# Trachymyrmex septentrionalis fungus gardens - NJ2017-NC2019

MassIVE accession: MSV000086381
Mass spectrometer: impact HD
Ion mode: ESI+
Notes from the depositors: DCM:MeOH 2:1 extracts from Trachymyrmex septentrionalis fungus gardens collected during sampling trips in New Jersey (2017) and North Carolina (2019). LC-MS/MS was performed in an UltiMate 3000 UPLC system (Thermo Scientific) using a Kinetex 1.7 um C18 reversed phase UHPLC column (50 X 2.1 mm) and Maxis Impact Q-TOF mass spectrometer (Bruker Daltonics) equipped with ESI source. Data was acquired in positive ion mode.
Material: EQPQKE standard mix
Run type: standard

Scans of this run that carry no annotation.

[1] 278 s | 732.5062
+++ > 50 % at m/z 318.2904.
++ 15–50 % at m/z 319.2941, 300.2785.
+ ≤ 15 % at m/z 282.2671, 301.2826.

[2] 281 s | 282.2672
+++ > 50 % at m/z 282.2666.
++ 15–50 % at m/z 264.2554, 252.2531.
+ ≤ 15 % at m/z 254.2672, 93.0413, 95.0546, 253.2587, 265.2592, 262.2434, 86.0285, 69.0355, 79.0225, 82.0338, 83.0533, 100.0451, 96.0496, 99.0374, 238.2402, 135.0928, 109.0709, 105.0404, 81.0385.

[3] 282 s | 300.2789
+++ > 50 % at m/z 282.2665, 300.2787, 270.2662.
++ 15–50 % at m/z 254.2707, 264.2548.
+ ≤ 15 % at m/z 283.2718, 252.2550, 95.0559, 81.0378, 271.2700, 238.2380, 83.0542, 240.2541, 265.2596, 107.0564, 97.0718, 280.2525, 121.0743, 135.0923, 109.0749, 69.0353, 93.0411.

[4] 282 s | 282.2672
+++ > 50 % at m/z 282.2671.
++ 15–50 % at m/z 264.2542, 252.2543.
+ ≤ 15 % at m/z 95.0561, 254.2675, 81.0379, 93.0405, 82.0330, 107.0589, 83.0543, 79.0210, 86.0301, 265.2518, 97.0714, 253.2589, 69.0346, 280.2516, 121.0731, 222.2063, 262.2409, 97.0359.

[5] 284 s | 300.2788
+++ > 50 % at m/z 282.2669, 300.2786, 270.2659.
++ 15–50 % at m/z 254.2710, 264.2548, 252.2532.
+ ≤ 15 % at m/z 283.2697, 81.0384, 95.0574, 238.2366, 240.2533, 265.2509, 97.0709, 255.2712, 82.0360, 271.2640, 83.0543, 86.0287, 100.0468, 93.0394, 107.0598, 72.0119.

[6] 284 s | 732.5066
+++ > 50 % at m/z 318.2901.
++ 15–50 % at m/z 319.2932, 300.2789.
+ ≤ 15 % at m/z 282.2672, 301.2824.

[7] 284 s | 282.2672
+++ > 50 % at m/z 282.2676.
++ 15–50 % at m/z 264.2553.
+ ≤ 15 % at m/z 265.2585, 252.2531, 97.0708, 254.2704, 83.0560, 95.0555, 86.0286, 79.0226, 93.0391.

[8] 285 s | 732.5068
+++ > 50 % at m/z 318.2904.
++ 15–50 % at m/z 300.2778, 319.2940.
+ ≤ 15 % at m/z 282.2695, 320.2984, 301.2819.

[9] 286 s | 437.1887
+++ > 50 % at m/z 437.1870.
+ ≤ 15 % at m/z 303.1081, 100.0839, 210.1658.

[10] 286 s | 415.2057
+++ > 50 % at m/z 119.0589.
++ 15–50 % at m/z 135.0558.
+ ≤ 15 % at m/z 107.0575, 120.0638, 91.0240, 133.0385, 117.0416.

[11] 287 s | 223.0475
+++ > 50 % at m/z 208.9946, 207.0149, 190.9823.
+ ≤ 15 % at m/z 209.9956, 169.0144, 191.9834, 208.0147, 210.9917, 73.0132, 196.9573, 151.0016, 192.9791, 214.9702, 194.9783, 91.0277.

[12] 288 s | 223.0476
+++ > 50 % at m/z 208.9946, 190.9824, 207.0148.
+ ≤ 15 % at m/z 209.9950, 191.9823, 208.0156, 169.0138, 210.9922, 151.0010, 196.9562, 73.0131, 192.9799, 214.9689, 189.0026, 178.9443, 194.9783, 132.9884.

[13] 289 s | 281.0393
+++ > 50 % at m/z 266.9860.
++ 15–50 % at m/z 265.0066, 225.0274, 281.0404, 248.9716, 267.9864.
+ ≤ 15 % at m/z 266.0068, 268.9809, 223.0085, 73.0142, 252.2532, 249.9765, 264.2561, 207.0151, 226.0306, 190.9868, 246.9949, 227.0068, 228.9849, 91.0253, 208.0141.

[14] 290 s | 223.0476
+++ > 50 % at m/z 208.9944, 207.0153, 190.9823.
+ ≤ 15 % at m/z 209.9949, 191.9826, 169.0133, 208.0159, 210.9911, 151.0010, 192.9801, 196.9589, 73.0134, 214.9689, 189.0024, 132.9886.

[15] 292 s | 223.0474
+++ > 50 % at m/z 208.9944, 190.9819, 207.0144.
++ 15–50 % at m/z 209.9961.
+ ≤ 15 % at m/z 210.9921, 191.9826, 196.9565, 208.0146, 192.9780, 150.9995, 169.0149, 167.0350, 73.0127, 189.0061, 162.9124, 213.9964, 214.9756.

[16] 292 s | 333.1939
+++ > 50 % at m/z 333.1943.
++ 15–50 % at m/z 225.0268.
+ ≤ 15 % at m/z 299.0527, 223.0463, 227.0318.

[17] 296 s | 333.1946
+++ > 50 % at m/z 333.1950.
+ ≤ 15 % at m/z 74.0264, 283.2684, 225.0284, 295.2700, 282.2639, 267.2750, 265.2433, 130.0601, 71.0523, 264.2558, 266.2438, 331.1918, 153.0686, 271.2711, 301.2838, 294.2092, 83.0546.

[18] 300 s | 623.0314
+++ > 50 % at m/z 623.0321, 540.0042.
++ 15–50 % at m/z 477.9861, 558.0150, 475.9887, 393.9630, 455.9830.
+ ≤ 15 % at m/z 413.9708, 415.9659, 541.0065, 331.9445, 351.9508, 289.9312, 395.9617, 457.9792, 478.9836, 353.9478, 291.9248.

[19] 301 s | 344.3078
+++ > 50 % at m/z 282.2672, 300.2786.
++ 15–50 % at m/z 270.2664, 264.2562, 252.2546, 283.2703.
+ ≤ 15 % at m/z 254.2710, 88.0451, 301.2839, 326.2949, 344.3063, 271.2668, 95.0548, 278.2722, 265.2542, 308.2841.

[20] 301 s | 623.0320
+++ > 50 % at m/z 623.0321, 540.0043.
++ 15–50 % at m/z 477.9856, 558.0149, 475.9909, 393.9633, 455.9838.
+ ≤ 15 % at m/z 415.9666, 413.9714, 541.0085, 331.9444, 351.9521, 289.9319, 457.9787, 373.9584, 478.9847, 269.9243.

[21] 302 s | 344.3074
+++ > 50 % at m/z 282.2669, 300.2783.
++ 15–50 % at m/z 270.2666, 252.2541, 283.2697, 264.2548.
+ ≤ 15 % at m/z 88.0449, 254.2691, 95.0558, 301.2830, 93.0396, 109.0725, 265.2576, 344.3062, 308.2827, 81.0376, 271.2707, 69.0356, 86.0289, 60.0087, 97.0722, 253.2564.

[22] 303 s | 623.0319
+++ > 50 % at m/z 623.0322, 540.0041.
++ 15–50 % at m/z 477.9854, 558.0153, 393.9640, 475.9896, 455.9831.
+ ≤ 15 % at m/z 415.9655, 413.9710, 541.0069, 331.9442, 351.9515, 289.9325, 457.9800, 353.9475, 395.9615, 478.9856.

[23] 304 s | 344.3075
+++ > 50 % at m/z 282.2672, 300.2787.
++ 15–50 % at m/z 264.2545, 270.2654, 252.2552, 283.2697, 254.2695.
+ ≤ 15 % at m/z 95.0563, 88.0453, 301.2849, 344.3056, 308.2854, 326.2986, 240.2511, 271.2697, 60.0096, 83.0545, 265.2554, 109.0723, 81.0375, 96.0511, 107.0567.

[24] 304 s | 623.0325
+++ > 50 % at m/z 623.0316, 540.0046.
++ 15–50 % at m/z 477.9857, 558.0154, 475.9896, 393.9641.
+ ≤ 15 % at m/z 455.9828, 415.9668, 413.9716, 541.0069, 331.9444, 351.9532, 289.9313, 457.9811, 353.9484, 478.9861, 395.9603.

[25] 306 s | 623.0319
+++ > 50 % at m/z 623.0326, 540.0042.
++ 15–50 % at m/z 477.9857, 558.0153, 393.9648, 475.9908, 455.9840.
+ ≤ 15 % at m/z 413.9707, 415.9662, 331.9458, 541.0066, 351.9531, 289.9315, 457.9793, 353.9475, 373.9567, 125.9663, 478.9859, 291.9278, 559.0184, 395.9612.

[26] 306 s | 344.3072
+++ > 50 % at m/z 282.2669, 300.2769.
++ 15–50 % at m/z 264.2537, 88.0448, 270.2665, 252.2550, 283.2699.
+ ≤ 15 % at m/z 254.2705, 344.3054, 326.2928, 135.0931, 95.0567, 271.2719, 301.2802, 265.2578, 83.0529, 296.2894, 67.0193, 97.0717, 109.0726, 280.2883, 81.0386.

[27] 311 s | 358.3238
+++ > 50 % at m/z 282.2674.
++ 15–50 % at m/z 300.2786, 264.2549, 252.2538, 270.2660.
+ ≤ 15 % at m/z 102.0609, 358.3226, 121.0740, 301.2799, 324.9782, 254.2685, 283.2655, 107.0578, 95.0559, 240.2585, 273.1711, 91.0275, 94.9848.

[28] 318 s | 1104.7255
+++ > 50 % at m/z 682.6362.
++ 15–50 % at m/z 683.6387.
+ ≤ 15 % at m/z 684.6476, 664.6302, 282.2650, 300.2803, 340.2811, 412.0906.

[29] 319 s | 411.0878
+++ > 50 % at m/z 411.0881.
+ ≤ 15 % at m/z 227.0226, 225.0253, 301.0500, 409.1909, 302.0504, 226.0272, 224.0469, 223.0448, 228.0230, 151.0207, 299.0630, 283.0335, 207.0130, 229.0132, 303.0373.

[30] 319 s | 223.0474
+++ > 50 % at m/z 208.9946, 207.0150, 190.9822.
++ 15–50 % at m/z 209.9955.
+ ≤ 15 % at m/z 191.9830, 208.0159, 210.9934, 73.0135, 169.0136, 151.0025, 196.9582, 192.9794, 214.9686.
